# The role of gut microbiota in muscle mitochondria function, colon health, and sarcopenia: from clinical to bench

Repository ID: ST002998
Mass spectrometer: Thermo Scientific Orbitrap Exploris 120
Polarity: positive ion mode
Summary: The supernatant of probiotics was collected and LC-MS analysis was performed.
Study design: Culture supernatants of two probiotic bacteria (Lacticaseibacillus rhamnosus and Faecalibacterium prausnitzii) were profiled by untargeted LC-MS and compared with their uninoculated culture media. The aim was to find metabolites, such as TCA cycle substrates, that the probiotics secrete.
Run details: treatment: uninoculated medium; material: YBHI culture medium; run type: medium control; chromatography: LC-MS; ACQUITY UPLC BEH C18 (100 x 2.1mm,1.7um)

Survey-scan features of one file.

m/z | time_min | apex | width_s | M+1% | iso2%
663.5 | 0.28 | 5.5e6 | 3 | 45 | -
226.2 | 0.31 | 2.5e7 | 2 | 13 | -
228.2 | 0.31 | 2.0e7 | 3 | 14 | 3
244.2 | 0.31 | 9.8e6 | 3 | - | -
393.3 | 0.31 | 5.3e6 | 3 | 21 | -
209.2 | 0.31 | 4.4e6 | 3 | - | -
211.1 | 0.32 | 1.2e7 | 4 | 16 | 12
251.2 | 0.33 | 9.6e6 | 2 | 13 | -
137.1 | 0.33 | 7.8e6 | 3 | 8 | -
111.1 | 0.33 | 7.1e6 | 3 | 7 | -
165.1 | 0.33 | 5.3e6 | 3 | - | -
123.1 | 0.33 | 4.1e6 | 3 | - | -
102.1 | 0.34 | 1.7e7 | 3 | 6 | -
169.1 | 0.34 | 9.5e6 | 3 | - | -
245.1 | 0.34 | 9.3e6 | 3 | 15 | 4
183.1 | 0.34 | 9.0e6 | 3 | - | -
274.3 | 0.34 | 6.8e6 | 2 | 18 | 5
109.1 | 0.34 | 5.4e6 | 3 | - | -
237.2 | 0.34 | 4.7e6 | 3 | 13 | -
184.1 | 0.42 | 7.3e6 | 3 | - | -
183.1 | 0.42 | 4.8e6 | 3 | - | -
169.1 | 0.43 | 1.7e7 | 3 | 12 | 21
151.1 | 0.43 | 5.7e6 | 3 | 19 | -
245.1 | 0.44 | 1.3e7 | 3 | 15 | -
191.1 | 0.44 | 8.4e6 | 3 | - | -
162.1 | 0.44 | 6.7e6 | 3 | - | -
153.1 | 0.44 | 6.5e6 | 3 | - | -
223.2 | 0.44 | 6.2e6 | 3 | 16 | -
165.1 | 0.44 | 5.5e6 | 5 | - | -
156.1 | 0.44 | 5.4e6 | 3 | - | -
110.1 | 0.45 | 5.6e7 | 3 | - | -
139.1 | 0.45 | 1.4e7 | 3 | - | -
284.1 | 0.45 | 8.3e6 | 4 | 21 | 8
124.1 | 0.45 | 7.0e6 | 3 | - | -
199.1 | 0.45 | 6.8e6 | 3 | 13 | -
233.1 | 0.45 | 5.3e6 | 3 | 9 | -
197.1 | 0.45 | 5.2e6 | 4 | - | -
175.1 | 0.46 | 6.5e7 | 3 | 10 | 2
158.1 | 0.46 | 2.1e7 | 3 | - | -
96.0 | 0.46 | 9.1e6 | 3 | - | -
274.3 | 0.47 | 3.2e7 | 3 | 18 | 7
100.1 | 0.47 | 1.6e7 | 3 | - | -
97.0 | 0.47 | 7.4e6 | 3 | - | -
230.2 | 0.47 | 4.9e6 | 3 | - | -
192.2 | 0.47 | 4.6e6 | 3 | - | -
300.1 | 0.47 | 4.1e6 | 3 | - | -
261.1 | 0.48 | 1.1e8 | 4 | 15 | 1
242.2 | 0.48 | 2.0e7 | 3 | - | -
181.1 | 0.48 | 9.3e6 | 4 | - | -
246.2 | 0.49 | 1.0e7 | 3 | 15 | 3
218.1 | 0.49 | 6.8e6 | 8 | - | -
123.1 | 0.52 | 1.2e8 | 3 | 6 | 2
162.1 | 0.52 | 2.5e7 | 3 | - | -
146.1 | 0.52 | 7.4e6 | 3 | 9 | -
127.1 | 0.52 | 4.9e6 | 3 | 12 | 11
301.1 | 0.53 | 1.1e7 | 3 | 19 | -
168.1 | 0.53 | 4.1e6 | 3 | - | -
228.2 | 0.54 | 1.5e7 | 3 | 12 | -
131.1 | 0.54 | 1.3e7 | 3 | - | -
86.1 | 0.54 | 1.0e7 | 4 | 6 | -
218.2 | 0.54 | 7.7e6 | 3 | 13 | -
183.1 | 0.54 | 5.6e6 | 7 | - | -
174.1 | 0.54 | 4.6e6 | 3 | - | -
126.1 | 0.55 | 2.4e7 | 3 | - | -
81.0 | 0.55 | 2.1e7 | 3 | 4 | -
149.1 | 0.55 | 5.3e6 | 3 | 9 | -
284.1 | 0.55 | 4.0e6 | 3 | 19 | -
309.2 | 0.56 | 4.3e6 | 3 | - | -
290.3 | 0.57 | 1.7e7 | 3 | 17 | 10
201.1 | 0.57 | 5.2e6 | 3 | - | -
511.3 | 0.57 | 4.2e6 | 5 | 28 | 6
169.1 | 0.59 | 1.0e7 | 4 | - | -
140.1 | 0.61 | 1.1e7 | 4 | 8 | -
262.2 | 0.62 | 1.6e7 | 3 | - | -
227.1 | 0.62 | 1.0e7 | 3 | - | -
88.1 | 0.63 | 5.2e6 | 3 | 5 | -
117.1 | 0.63 | 4.4e6 | 4 | - | -
298.1 | 0.64 | 2.3e8 | 3 | 11 | 4
228.1 | 0.66 | 1.0e8 | 3 | 11 | 1
211.1 | 0.66 | 4.2e7 | 3 | 11 | 8
250.1 | 0.66 | 5.3e6 | 3 | - | -
262.1 | 0.67 | 3.2e7 | 3 | 16 | -
140.1 | 0.67 | 1.2e7 | 3 | - | -
245.1 | 0.67 | 1.0e7 | 3 | 12 | -
137.1 | 0.67 | 7.8e6 | 4 | 9 | -
199.1 | 0.67 | 4.3e6 | 4 | - | -
170.1 | 0.68 | 6.1e7 | 2 | - | -
261.1 | 0.68 | 8.4e6 | 3 | - | -
242.1 | 0.69 | 1.2e8 | 5 | 12 | -
225.1 | 0.69 | 5.7e7 | 5 | 13 | -
264.1 | 0.69 | 1.7e7 | 5 | 12 | -
197.1 | 0.69 | 7.7e6 | 11 | - | -
282.1 | 0.69 | 6.3e6 | 3 | 14 | -
267.1 | 0.69 | 6.1e6 | 4 | - | -
234.2 | 0.71 | 1.0e7 | 5 | 13 | -
74.1 | 0.72 | 4.6e7 | 3 | - | -
170.1 | 0.73 | 5.5e8 | 7 | 8 | -
152.1 | 0.73 | 4.1e7 | 7 | 8 | 12
276.1 | 0.73 | 9.1e6 | 5 | 20 | -
251.1 | 0.74 | 1.2e8 | 5 | 12 | 1
164.1 | 0.76 | 1.5e7 | 5 | 9 | -
97.1 | 0.77 | 4.0e6 | 3 | - | -
285.1 | 0.78 | 1.7e7 | 5 | 17 | -
184.1 | 0.79 | 2.0e7 | 5 | - | -
166.1 | 0.79 | 6.0e6 | 5 | - | -
246.1 | 0.80 | 1.3e7 | 4 | - | -
214.1 | 0.80 | 1.0e7 | 5 | 9 | -
213.1 | 0.80 | 9.1e6 | 5 | - | -
229.1 | 0.82 | 8.7e6 | 5 | 12 | -
170.1 | 0.84 | 1.6e8 | 6 | - | -
199.1 | 0.86 | 5.8e7 | 7 | 10 | -
301.1 | 0.86 | 1.1e7 | 5 | 16 | -
198.1 | 0.86 | 4.9e6 | 5 | - | -
209.1 | 0.89 | 6.8e6 | 5 | 13 | -
276.1 | 0.90 | 1.5e8 | 5 | 15 | 1
259.1 | 0.90 | 4.2e7 | 5 | 14 | -
167.1 | 0.90 | 2.2e7 | 5 | - | -
298.1 | 0.90 | 2.0e7 | 5 | 14 | -
226.1 | 0.90 | 1.3e7 | 5 | - | -
314.1 | 0.90 | 4.3e6 | 4 | - | -
181.1 | 0.92 | 1.9e7 | 5 | 8 | 12
245.1 | 0.93 | 8.7e7 | 5 | 11 | 5
195.1 | 0.93 | 7.2e7 | 5 | 9 | -
212.1 | 0.93 | 6.7e7 | 5 | 10 | -
235.1 | 0.93 | 5.3e7 | 2 | - | -
228.1 | 0.93 | 1.3e7 | 4 | - | -
282.1 | 0.93 | 9.5e6 | 3 | 10 | -
290.2 | 0.93 | 7.2e6 | 4 | 18 | -
185.1 | 0.94 | 3.1e7 | 4 | 9 | -
211.1 | 0.94 | 6.1e6 | 5 | - | -
179.2 | 0.98 | 2.0e7 | 3 | 11 | -
193.2 | 0.98 | 1.2e7 | 3 | - | -
469.2 | 0.98 | 5.2e6 | 5 | - | -
111.0 | 1.00 | 4.6e7 | 3 | - | -
83.0 | 1.00 | 1.1e7 | 3 | - | -
234.9 | 1.03 | 4.4e6 | 7 | - | -
235.1 | 1.04 | 2.7e9 | 7 | 13 | 1
257.1 | 1.04 | 1.5e7 | 8 | - | -
251.1 | 1.06 | 3.7e8 | 6 | 12 | -
285.1 | 1.07 | 5.0e7 | 6 | 17 | -
179.2 | 1.07 | 1.1e7 | 7 | - | -
273.1 | 1.07 | 6.2e6 | 4 | - | -
212.1 | 1.12 | 6.5e7 | 3 | - | -
212.1 | 1.16 | 7.6e7 | 3 | 10 | -
195.1 | 1.16 | 1.3e7 | 5 | 10 | 13
165.1 | 1.17 | 2.0e7 | 7 | 11 | -
313.2 | 1.17 | 1.5e7 | 6 | 19 | -
315.1 | 1.17 | 5.8e6 | 5 | - | -
150.1 | 1.17 | 4.0e6 | 7 | 9 | -
245.1 | 1.20 | 1.9e7 | 6 | 10 | -
184.1 | 1.20 | 1.0e7 | 5 | - | -
215.1 | 1.20 | 5.8e6 | 5 | 11 | -
199.1 | 1.21 | 9.2e6 | 5 | 14 | -
226.1 | 1.21 | 7.4e6 | 5 | 10 | 16
358.3 | 1.21 | 4.5e6 | 9 | 20 | 2
378.2 | 1.21 | 4.3e6 | 10 | 23 | -
136.1 | 1.25 | 1.4e8 | 3 | - | -
237.1 | 1.26 | 7.4e7 | 7 | 10 | -
136.1 | 1.28 | 1.9e8 | 5 | 6 | -
269.1 | 1.29 | 2.4e7 | 7 | 12 | 4
191.2 | 1.30 | 4.5e6 | 6 | 13 | -
278.1 | 1.34 | 1.4e7 | 4 | - | -
151.1 | 1.36 | 4.2e6 | 8 | - | -
219.1 | 1.37 | 7.2e6 | 5 | 8 | 6
122.1 | 1.38 | 1.5e7 | 4 | 8 | -
105.1 | 1.38 | 1.3e7 | 4 | 8 | -
268.1 | 1.42 | 2.0e8 | 3 | - | -
114.1 | 1.45 | 5.9e8 | 7 | 4 | -
227.1 | 1.45 | 8.9e7 | 6 | 8 | -
250.1 | 1.45 | 2.4e7 | 7 | - | -
243.1 | 1.45 | 1.4e7 | 3 | 15 | -
138.0 | 1.45 | 5.3e6 | 7 | - | -
137.0 | 1.48 | 9.6e7 | 7 | - | -
324.1 | 1.48 | 4.3e6 | 7 | 18 | -
404.1 | 1.49 | 2.5e7 | 3 | 19 | 3
159.0 | 1.49 | 1.1e7 | 5 | - | -
268.1 | 1.50 | 9.7e8 | 5 | 11 | 1
183.1 | 1.50 | 6.8e6 | 6 | 11 | -
154.1 | 1.57 | 5.0e6 | 5 | - | -
229.1 | 1.58 | 5.9e6 | 11 | - | -
268.1 | 1.60 | 5.3e7 | 4 | - | -
195.1 | 1.61 | 7.3e6 | 3 | 11 | -
235.1 | 1.65 | 3.6e7 | 2 | - | -
715.1 | 1.69 | 4.0e6 | 17 | - | -
279.2 | 1.73 | 3.8e7 | 3 | 17 | -
166.1 | 1.73 | 1.0e7 | 5 | 6 | -
305.1 | 1.73 | 6.2e6 | 3 | 13 | -
713.1 | 1.73 | 5.6e6 | 17 | - | -
453.3 | 1.73 | 4.7e6 | 5 | 19 | -
711.1 | 1.73 | 4.4e6 | 17 | - | -
330.2 | 1.73 | 4.0e6 | 5 | 34 | -
235.1 | 1.75 | 7.4e8 | 6 | 12 | 1
324.1 | 1.75 | 1.2e7 | 5 | 12 | -
297.1 | 1.75 | 6.8e6 | 5 | 20 | -
127.0 | 1.75 | 4.1e6 | 4 | 8 | -
275.1 | 1.76 | 1.0e7 | 5 | - | -
329.1 | 1.77 | 6.5e6 | 4 | - | -
257.1 | 1.77 | 4.7e6 | 5 | 11 | -
245.2 | 1.78 | 1.1e8 | 2 | - | -
344.3 | 1.78 | 3.8e7 | 5 | 18 | -
